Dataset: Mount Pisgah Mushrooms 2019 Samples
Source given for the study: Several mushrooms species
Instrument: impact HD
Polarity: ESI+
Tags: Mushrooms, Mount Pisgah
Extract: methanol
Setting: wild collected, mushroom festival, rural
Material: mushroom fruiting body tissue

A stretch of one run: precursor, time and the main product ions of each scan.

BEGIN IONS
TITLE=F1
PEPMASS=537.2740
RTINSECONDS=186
86.0677 22
120.0563 25
211.1273 31
217.1202 47
245.1172 30
264.1088 31
294.1345 38
294.1577 35
297.1479 100
325.1435 41
327.1588 47
345.1707 24
456.2440 71
486.2552 31
END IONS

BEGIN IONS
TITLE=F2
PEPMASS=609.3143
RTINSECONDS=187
250.1657 5
272.1487 100
273.1518 17
294.1593 13
316.1410 23
317.1463 4
338.1946 5
END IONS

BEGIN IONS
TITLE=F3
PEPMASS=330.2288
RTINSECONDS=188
86.0674 100
87.0714 5
146.0951 77
157.1122 61
158.1147 4
185.1100 5
217.1376 10
END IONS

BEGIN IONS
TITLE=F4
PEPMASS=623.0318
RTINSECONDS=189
213.1421 9
331.9437 10
351.9487 6
352.2122 13
393.9645 17
413.9704 10
415.9664 12
455.9836 12
475.9891 20
477.9861 28
540.0043 85
541.0071 11
558.0146 27
623.0325 100
END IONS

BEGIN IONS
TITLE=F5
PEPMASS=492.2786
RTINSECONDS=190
86.0672 8
120.0556 100
121.0597 11
129.0783 7
132.0778 8
143.0950 10
157.0763 9
177.0819 33
178.0863 5
189.1043 20
205.0797 26
262.1056 5
336.1821 7
375.1956 11
END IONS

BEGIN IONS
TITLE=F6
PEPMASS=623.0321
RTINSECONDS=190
289.9308 4
331.9438 9
351.9527 7
352.2122 12
393.9648 16
413.9717 12
415.9655 12
455.9837 15
475.9896 15
477.9858 33
540.0037 86
541.0062 8
558.0147 26
623.0320 100
END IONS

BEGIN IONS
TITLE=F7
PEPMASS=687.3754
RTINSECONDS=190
86.0684 17
116.0457 17
185.1462 74
213.1430 100
229.1030 24
247.0976 21
251.1598 13
328.1769 31
360.1516 35
441.2654 54
442.2672 17
459.2227 26
496.3127 14
572.3106 21
END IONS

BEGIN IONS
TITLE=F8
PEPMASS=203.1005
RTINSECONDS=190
115.0274 7
117.0427 14
120.0554 4
134.0735 4
143.0507 15
144.0583 100
145.0474 5
145.0623 7
147.0695 4
159.0959 4
160.0786 4
188.0774 5
203.1010 18
END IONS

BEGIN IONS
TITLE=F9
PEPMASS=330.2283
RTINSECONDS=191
86.0679 100
105.0433 7
144.0591 16
146.0950 100
147.0952 4
157.1116 51
185.1082 10
217.1374 7
238.1428 10
328.1805 5
END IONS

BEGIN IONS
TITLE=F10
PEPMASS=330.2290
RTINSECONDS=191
86.0680 100
105.0442 15
138.0674 6
144.0592 15
146.0952 74
152.0497 6
157.1121 51
166.0646 4
185.1081 4
217.1370 12
238.1435 25
239.1494 6
240.1600 6
328.1843 7
END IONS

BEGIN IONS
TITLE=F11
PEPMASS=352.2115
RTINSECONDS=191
86.0680 11
105.0422 10
110.0443 7
120.0551 10
133.0770 7
146.0938 8
183.1301 8
191.0963 7
205.1170 8
243.1554 32
253.1503 7
317.1400 16
319.1496 6
352.2118 100
END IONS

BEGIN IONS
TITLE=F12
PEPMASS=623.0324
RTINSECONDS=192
289.9307 5
331.9439 9
351.9517 5
352.2089 5
393.9641 15
413.9712 10
415.9675 11
455.9835 17
475.9887 17
477.9850 29
540.0034 78
541.0042 8
558.0146 27
623.0316 100
END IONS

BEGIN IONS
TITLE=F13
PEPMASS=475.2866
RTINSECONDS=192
72.0500 5
86.0676 12
116.0454 26
120.0554 65
121.0588 10
159.0691 4
185.1449 8
213.1401 4
219.1328 100
220.1351 19
229.1389 22
247.1288 44
248.1311 8
263.1248 6
END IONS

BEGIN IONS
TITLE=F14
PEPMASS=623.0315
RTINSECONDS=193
289.9299 6
331.9448 12
351.9514 9
393.9639 21
413.9709 11
415.9670 13
455.9821 18
457.9788 7
475.9891 22
477.9846 35
540.0043 100
541.0049 9
558.0151 29
623.0319 98
END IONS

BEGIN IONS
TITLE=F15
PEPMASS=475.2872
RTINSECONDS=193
70.0342 9
86.0673 18
116.0453 29
120.0560 68
121.0590 7
185.1465 8
191.0982 10
200.1086 7
219.1323 100
220.1357 16
229.1387 27
247.1299 44
248.1313 10
307.1146 16
END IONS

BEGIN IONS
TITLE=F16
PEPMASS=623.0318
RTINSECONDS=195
289.9290 5
331.9439 8
351.9514 6
393.9630 16
413.9716 13
415.9649 10
455.9834 15
457.9776 5
475.9902 17
477.9860 33
540.0036 81
541.0047 7
558.0151 23
623.0322 100
END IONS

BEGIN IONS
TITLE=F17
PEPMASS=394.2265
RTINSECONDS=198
86.0677 15
120.0560 100
121.0598 9
146.0950 50
159.0698 5
169.1137 6
176.0871 62
177.0906 8
186.0727 11
187.1251 13
197.1095 6
221.1120 27
247.1507 16
392.2722 18
END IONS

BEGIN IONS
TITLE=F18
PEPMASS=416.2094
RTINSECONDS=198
86.0677 3
159.0690 4
168.0793 3
194.0630 3
251.1225 3
269.1361 3
281.1209 4
325.1504 9
372.1812 19
373.1829 3
398.1969 8
399.2010 4
414.2692 2
416.2085 100
END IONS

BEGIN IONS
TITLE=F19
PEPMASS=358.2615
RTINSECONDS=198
72.0496 20
86.0677 100
87.0716 7
105.0433 9
146.0953 72
147.0983 7
164.0515 5
185.1453 76
186.1476 6
213.1433 9
239.0467 7
245.1708 16
257.0531 8
275.0674 9
END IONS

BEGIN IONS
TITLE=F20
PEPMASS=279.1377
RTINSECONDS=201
91.0254 6
103.0276 6
105.0432 100
106.0468 4
130.0413 18
134.0725 33
143.0505 10
144.0580 7
157.0548 4
169.0561 15
170.0627 11
244.0983 5
261.1248 35
262.1266 6
END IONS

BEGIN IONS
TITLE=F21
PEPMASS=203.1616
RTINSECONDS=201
91.0262 50
103.0281 14
104.0353 46
105.0435 22
107.0227 16
115.0282 61
116.0365 14
117.0442 33
128.0380 19
129.0462 12
131.0248 21
131.0613 18
132.0324 28
145.0424 100
END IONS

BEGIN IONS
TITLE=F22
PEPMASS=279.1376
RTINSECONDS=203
91.0262 7
103.0282 4
105.0432 100
106.0466 7
117.0453 5
130.0412 21
134.0730 25
143.0506 8
144.0579 6
169.0564 15
170.0631 11
261.1249 23
END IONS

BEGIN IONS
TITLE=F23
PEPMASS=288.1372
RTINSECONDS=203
129.0463 8
130.0412 100
131.0445 6
144.0582 66
145.0595 4
156.0592 30
171.0719 6
245.0917 4
257.0927 6
258.1012 5
259.1086 17
273.1251 18
END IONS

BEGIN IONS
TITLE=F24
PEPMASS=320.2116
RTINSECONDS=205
105.0435 85
106.0480 5
130.0421 26
143.0530 6
144.0585 100
145.0625 12
159.0936 6
173.1129 5
219.1299 8
277.1669 8
300.1862 14
302.2008 19
318.1946 15
320.2103 25
END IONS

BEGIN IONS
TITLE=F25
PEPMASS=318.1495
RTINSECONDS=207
103.0264 5
105.0435 10
115.0275 4
130.0410 40
143.0499 7
144.0585 100
145.0620 15
161.0766 6
END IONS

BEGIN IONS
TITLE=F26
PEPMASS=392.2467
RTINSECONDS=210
105.0427 15
120.0558 56
146.0939 7
170.0386 6
191.0993 26
203.0966 6
213.0809 8
219.1279 9
243.1340 61
244.1347 17
252.1334 6
271.1313 100
272.1361 15
390.2568 9
END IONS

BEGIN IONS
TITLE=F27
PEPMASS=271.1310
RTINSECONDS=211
105.0424 4
149.0611 5
175.1019 5
176.0858 5
188.1113 11
191.0998 5
215.1016 9
243.1341 100
244.1371 13
271.1306 7
END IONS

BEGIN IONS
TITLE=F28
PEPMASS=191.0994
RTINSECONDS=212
118.0402 4
135.0683 11
163.0659 100
164.0688 8
191.0996 17
END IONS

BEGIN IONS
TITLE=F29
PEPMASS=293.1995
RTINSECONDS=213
79.0234 31
91.0262 34
93.0418 53
95.0581 59
105.0436 100
107.0586 38
109.0403 41
129.0470 43
133.0789 50
144.0582 30
145.0774 47
147.0957 39
159.0950 38
163.0892 29
END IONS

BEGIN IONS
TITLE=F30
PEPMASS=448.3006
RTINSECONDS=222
105.0432 38
225.0829 30
274.1672 82
275.1708 14
286.1666 42
287.1724 14
302.2000 15
304.1793 52
305.1824 12
326.2010 13
430.2909 12
432.3077 10
446.2832 12
448.3013 100
END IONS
